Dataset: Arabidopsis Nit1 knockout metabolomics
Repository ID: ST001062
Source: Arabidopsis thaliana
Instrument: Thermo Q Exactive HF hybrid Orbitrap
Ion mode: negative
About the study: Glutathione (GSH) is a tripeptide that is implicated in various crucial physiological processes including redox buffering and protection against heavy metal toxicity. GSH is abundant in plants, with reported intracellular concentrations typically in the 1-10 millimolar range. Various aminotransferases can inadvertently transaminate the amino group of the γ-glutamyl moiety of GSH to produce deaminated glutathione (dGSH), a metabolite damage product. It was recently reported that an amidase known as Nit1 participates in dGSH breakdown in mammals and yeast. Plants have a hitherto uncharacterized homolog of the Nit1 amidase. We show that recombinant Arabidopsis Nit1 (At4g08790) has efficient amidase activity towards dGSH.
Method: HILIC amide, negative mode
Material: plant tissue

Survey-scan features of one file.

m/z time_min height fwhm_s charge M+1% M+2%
295.067 8.55 3.8e5 5 - - -
244.963 8.55 3.8e5 3 - - -
234.025 8.55 3.2e5 5 - - -
176.044 8.55 3.1e5 2 - - -
192.059 8.55 2.7e5 5 - - -
172.022 8.55 2.7e5 4 - - -
197.989 8.55 2.7e5 2 - - -
517.164 8.55 2.4e5 4 - - -
243.062 8.55 2.4e5 3 - - -
167.044 8.55 2.3e5 6 - - -
74.023 8.56 2.9e6 2 - - -
91.003 8.56 1.7e6 4 - - -
302.072 8.56 4.9e5 3 - - -
367.074 8.56 4.7e5 4 - - -
231.060 8.56 7.8e5 3 - - -
146.965 8.56 7.5e5 1 - - -
254.015 8.56 4.2e5 5 - - -
353.036 8.56 2.9e5 5 - - -
434.079 8.56 2.3e5 3 - - -
260.025 8.57 1.0e6 4 - - -
230.039 8.57 4.1e5 2 - - -
246.042 8.57 3.7e5 2 - - -
113.035 8.57 3.5e5 4 - - -
131.034 8.57 3.2e5 5 - - -
189.012 8.57 3.1e5 2 - - -
132.041 8.58 2.8e6 2 - - -
89.035 8.58 1.5e6 2 - - -
217.992 8.58 3.7e5 2 - - -
332.084 8.59 3.4e6 3 1 8 -
146.965 8.59 1.5e6 2 - - -
132.985 8.59 1.4e6 3 - - -
401.142 8.59 1.0e6 3 1 9 -
254.982 8.59 8.4e5 2 - - -
329.083 8.59 6.6e5 3 - - -
269.088 8.59 5.7e5 2 - - -
217.083 8.59 3.3e5 3 - - -
445.143 8.59 2.6e5 2 - - -
173.056 8.59 2.5e5 3 - - -
299.098 8.59 2.5e5 2 - - -
133.025 8.59 2.3e5 4 - - -
61.978 8.59 2.2e5 4 - - -
146.045 8.60 1.1e6 2 - - -
194.041 8.60 3.7e5 4 - - -
263.100 8.61 1.2e6 3 1 10 -
115.022 8.61 3.2e5 2 - - -
130.634 8.61 2.4e5 2 - - -
131.458 8.61 2.3e5 3 - - -
285.082 8.62 3.2e6 3 1 8 -
95.024 8.62 2.0e6 3 - - -
301.056 8.62 5.8e5 3 - - -
111.019 8.62 4.1e5 3 - - -
303.095 8.62 3.9e5 4 - - -
439.117 8.62 2.5e5 2 - - -
70.029 8.62 2.3e5 4 - - -
145.061 8.62 3.1e6 4 - - -
404.105 8.62 2.8e6 2 1 10 -
216.023 8.62 1.9e6 4 - - -
473.163 8.62 1.7e6 2 1 17 -
133.021 8.62 4.2e5 7 - - -
199.033 8.62 3.8e5 4 - - -
186.051 8.62 3.7e5 2 - - -
271.975 8.62 3.3e5 4 - - -
231.998 8.62 2.3e5 3 - - -
300.081 8.63 9.3e5 1 - - -
455.098 8.63 2.2e5 3 - - -
231.023 8.64 1.3e6 2 - - -
174.040 8.64 1.0e6 4 - - -
116.034 8.64 1.0e6 1 - - -
308.992 8.64 5.5e5 3 - - -
367.034 8.64 3.3e5 3 - - -
323.008 8.64 2.9e5 2 - - -
416.141 8.64 2.9e5 2 - - -
532.152 8.64 2.7e5 2 - - -
161.056 8.64 2.4e5 2 - - -
598.095 8.65 8.3e5 3 1 17 -
381.079 8.65 3.6e5 2 - - -
290.982 8.65 2.8e5 3 - - -
218.030 8.65 2.4e5 3 - - -
190.035 8.66 1.4e6 3 - - -
320.092 8.66 5.3e5 3 - - -
74.023 8.66 1.3e6 3 - - -
383.115 8.66 1.3e6 3 1 15 -
206.049 8.66 1.1e6 3 - - -
133.008 8.66 1.0e6 3 - - -
98.024 8.66 9.7e5 3 - - -
304.013 8.66 5.8e5 2 - - -
84.044 8.66 3.3e5 3 - - -
318.100 8.66 2.7e5 3 - - -
223.024 8.66 2.4e5 1 - - -
191.056 8.67 3.6e6 7 - - -
231.932 8.67 3.2e6 7 - - -
129.018 8.67 2.6e6 5 - - -
116.034 8.67 1.9e6 2 - - -
325.057 8.67 1.7e6 7 1 19 -
331.055 8.67 1.4e6 4 - - -
337.063 8.67 1.4e6 4 - - -
96.968 8.67 1.3e6 4 - - -
187.941 8.67 1.2e6 6 - - -
133.019 8.67 1.2e6 11 - - -
132.985 8.67 1.1e6 6 - - -
